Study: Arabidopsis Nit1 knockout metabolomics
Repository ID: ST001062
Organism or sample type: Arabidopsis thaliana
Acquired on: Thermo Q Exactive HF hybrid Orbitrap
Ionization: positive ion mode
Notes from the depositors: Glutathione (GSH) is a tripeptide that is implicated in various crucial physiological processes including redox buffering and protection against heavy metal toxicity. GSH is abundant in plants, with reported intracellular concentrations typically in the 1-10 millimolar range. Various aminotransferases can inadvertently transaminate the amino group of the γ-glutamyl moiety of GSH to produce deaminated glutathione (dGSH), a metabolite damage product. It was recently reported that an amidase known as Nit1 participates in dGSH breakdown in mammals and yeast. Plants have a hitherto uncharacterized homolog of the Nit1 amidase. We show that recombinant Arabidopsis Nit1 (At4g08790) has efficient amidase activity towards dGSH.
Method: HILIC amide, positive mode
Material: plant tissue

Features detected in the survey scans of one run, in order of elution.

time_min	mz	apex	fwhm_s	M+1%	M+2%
0.73	144.982	3.0e6	8	-	-
0.74	130.159	1.7e6	12	-	-
0.74	61.040	1.4e6	4	-	-
0.75	158.027	4.2e6	7	-	-
0.77	88.076	4.1e6	2	-	-
0.77	118.065	1.8e6	2	-	-
0.78	61.040	1.5e6	4	-	-
0.79	163.133	2.4e6	14	-	-
0.80	88.076	4.0e6	3	-	-
0.84	146.064	6.2e6	4	-	-
0.84	92.037	1.1e6	4	-	-
0.85	130.159	1.6e6	8	-	-
0.87	680.481	5.4e6	2	46	12
0.87	130.050	2.0e6	3	-	-
0.87	610.185	1.8e6	2	57	40
0.90	279.159	6.1e6	2	16	-
0.90	149.023	3.3e6	2	8	-
0.91	231.159	1.2e6	2	-	-
0.92	158.027	4.6e6	7	7	4
0.92	232.120	1.1e6	51	-	-
0.92	227.201	1.1e6	2	17	-
0.93	160.076	4.4e6	2	10	-
0.94	236.113	3.2e6	2	7	-
0.94	130.050	2.0e6	4	-	-
0.94	277.128	1.4e6	2	-	-
0.94	230.175	1.2e6	2	11	-
0.95	338.342	4.5e6	2	26	-
0.95	235.148	1.3e6	2	-	-
0.95	187.127	6.2e6	2	-	-
0.95	158.154	4.0e6	2	-	-
0.95	226.180	2.8e6	2	13	-
0.95	247.227	2.1e6	2	-	-
0.95	237.070	2.1e6	2	-	-
0.95	95.049	1.3e6	2	-	-
0.95	228.196	1.3e6	2	14	-
0.95	264.254	1.2e6	2	-	-
0.95	211.133	1.2e6	7	10	-
0.96	176.071	4.2e6	2	10	-
0.96	144.982	3.2e6	17	-	-
0.96	502.317	2.2e6	2	36	-
0.96	202.144	2.1e6	2	10	-
0.96	192.139	2.0e6	2	15	-
0.96	167.107	1.5e6	3	9	-
0.96	223.054	1.3e6	2	-	-
0.96	185.117	1.3e6	2	11	-
0.96	220.097	1.1e6	2	-	-
0.96	153.091	1.0e6	4	9	-
0.96	485.290	1.0e6	2	34	-
0.97	239.128	1.4e6	2	14	-
0.97	163.076	1.0e6	2	-	-
0.98	217.107	6.0e6	2	10	-
0.98	88.076	3.9e6	4	-	-
0.98	234.134	2.8e6	2	-	-
0.98	169.086	1.5e6	2	-	-
0.98	332.280	1.5e6	2	22	-
0.98	179.064	1.3e6	2	8	-
0.99	205.097	4.1e6	2	10	-
0.99	146.064	5.2e6	5	-	-
0.99	422.375	1.3e6	2	-	-
1.00	200.165	2.0e6	2	12	-
1.00	225.196	2.0e6	3	13	-
1.00	228.087	1.1e6	2	-	-
1.01	131.107	6.2e6	2	8	-
1.01	258.134	4.2e6	2	13	-
1.01	201.066	2.3e6	2	12	-
1.01	225.978	1.5e6	2	-	-
1.01	116.053	1.3e6	2	-	-
1.02	158.027	4.3e6	7	-	-
1.02	88.076	4.0e6	4	-	-
1.02	201.048	1.3e6	2	-	-
1.02	109.101	1.3e6	2	-	-
1.02	149.060	1.1e6	2	-	-
1.03	180.160	5.5e6	2	8	-
1.03	89.060	1.3e6	2	-	-
1.03	184.133	1.1e6	2	-	-
1.03	118.065	1.9e6	4	-	-
1.03	266.152	1.7e6	2	-	-
1.03	250.178	1.6e6	2	-	-
1.03	279.156	1.5e6	2	-	-
1.03	272.054	1.4e6	2	-	-
1.04	239.128	4.2e6	2	15	-
1.04	256.155	2.4e6	2	-	-
1.04	279.094	1.5e6	2	15	28
1.05	204.142	5.9e6	2	10	6
1.05	214.180	5.0e6	2	14	-
1.05	259.108	4.2e6	2	14	6
1.05	187.115	3.3e6	2	11	-
1.05	107.070	3.1e6	4	-	-
1.05	191.128	1.4e6	2	-	-
1.05	160.076	1.2e6	2	-	-
1.06	166.144	8.9e6	2	7	-
1.06	183.102	4.0e6	2	8	-
1.06	89.060	2.5e6	2	-	-
1.06	218.139	2.2e6	2	-	-
1.06	200.165	3.8e6	2	14	-
1.06	190.126	1.6e6	2	-	-
1.06	173.100	1.3e6	2	-	-
1.06	243.995	1.2e6	2	-	-
1.07	235.137	2.2e6	2	-	-
1.07	142.123	1.9e6	2	11	-
1.07	172.097	1.6e6	2	-	-
1.08	146.064	5.5e6	8	-	-
1.08	240.082	2.4e6	2	-	-
1.08	224.108	2.0e6	2	13	-
1.08	247.184	2.0e6	2	-	-
1.08	138.128	1.5e6	2	-	-
1.09	251.186	7.8e6	2	11	-
1.09	186.149	1.2e6	4	-	-
1.09	128.053	2.5e6	2	-	-
1.09	242.175	1.3e6	2	-	-
1.10	102.128	3.7e6	3	-	-
1.10	131.061	2.0e6	2	-	-
1.10	222.113	1.5e6	2	-	-
1.10	169.134	1.3e6	2	-	-
1.11	179.035	4.3e6	2	-	-
1.11	355.064	3.8e6	2	-	-
1.11	71.990	3.1e6	1	-	-
1.11	223.094	2.2e6	3	7	-
1.11	130.065	1.5e6	3	-	-
1.11	98.060	1.3e6	2	-	-
1.11	92.037	1.3e6	6	-	-
1.11	118.069	1.3e6	2	-	-
1.11	215.992	1.1e6	2	-	-
1.11	160.076	1.0e6	3	-	-
1.12	71.990	2.5e6	2	-	-
1.12	607.292	2.0e6	2	49	-
1.12	130.159	1.7e6	11	-	-
1.12	117.102	1.4e6	3	-	-
1.12	172.133	8.1e6	3	11	-
1.12	164.020	2.9e6	3	-	-
1.12	86.060	1.6e6	2	-	-
1.12	109.101	1.2e6	3	-	-
1.12	208.097	1.1e6	2	-	-
1.13	118.032	4.4e6	2	-	-
1.13	80.050	2.5e6	1	10	-
1.14	180.069	4.8e6	2	-	-
1.14	118.065	1.9e6	13	12	-
1.14	103.058	7.3e6	2	5	4
1.14	144.048	2.7e6	2	-	-
1.14	230.212	2.6e6	2	15	-
1.14	148.079	2.3e6	2	7	-
1.15	158.118	1.4e6	3	-	-
1.15	298.015	1.2e6	2	-	-
1.16	117.091	6.1e6	2	6	-
1.16	215.126	5.1e6	2	10	-
1.16	231.100	4.4e6	2	10	8
1.16	103.075	2.9e6	1	8	4
1.16	260.059	2.9e6	2	11	-
1.16	89.060	2.0e6	1	8	-
1.16	175.133	1.8e6	2	11	-
1.16	282.041	1.6e6	2	10	-
1.16	238.202	1.4e6	2	13	-
1.16	237.170	1.1e6	2	-	-
1.17	116.071	3.7e6	3	5	-
1.17	216.196	8.2e6	2	12	-
1.17	117.037	2.5e6	2	-	-
1.17	177.095	1.1e6	3	-	-
1.18	158.027	4.4e6	2	6	-
1.18	244.191	2.9e6	2	14	-
1.18	124.039	2.0e6	2	-	-
1.18	165.112	1.0e6	2	-	-
1.19	126.091	4.5e6	1	-	-
1.19	130.086	2.0e6	3	-	-
1.19	205.137	1.9e6	2	-	-
1.19	154.123	1.7e6	2	-	-
1.19	161.079	1.6e6	2	21	53
1.19	198.035	1.5e6	2	-	-
1.19	186.113	1.4e6	3	-	-
1.19	96.081	1.4e6	2	-	-
1.20	144.982	3.0e6	7	5	41
1.20	88.076	7.0e6	2	5	-
1.20	102.128	4.5e6	11	-	-
1.20	147.047	3.4e6	2	-	-
1.20	418.082	2.0e6	2	-	-
1.20	402.050	1.7e6	2	-	-
1.20	244.155	1.3e6	1	-	-
1.21	158.097	9.2e6	3	12	1
1.22	184.020	7.9e6	2	-	-
1.22	221.092	5.6e6	2	14	-
1.22	191.121	4.9e6	3	7	-
1.22	219.105	1.5e6	2	-	-
1.22	65.006	1.3e6	2	-	-
1.22	81.034	1.3e6	2	-	-
1.22	75.026	1.1e6	2	-	-
1.23	291.120	7.8e6	2	10	9
1.23	147.060	3.7e6	3	-	-
1.23	63.998	1.9e6	2	-	-
1.23	85.011	1.5e6	2	-	-
1.23	245.132	3.2e6	2	-	-
1.23	82.065	1.8e6	3	-	-
1.24	149.074	3.7e6	3	-	-
1.25	130.065	2.0e6	3	-	-
1.25	61.011	7.7e6	2	-	-
1.25	130.050	2.4e6	20	-	-
1.25	334.071	1.5e6	1	-	-
1.26	135.102	8.6e6	2	6	-
1.26	130.065	6.5e6	1	9	-
1.26	117.091	3.6e6	2	-	-
1.26	157.084	3.4e6	3	7	-
1.26	223.154	2.2e6	3	-	-
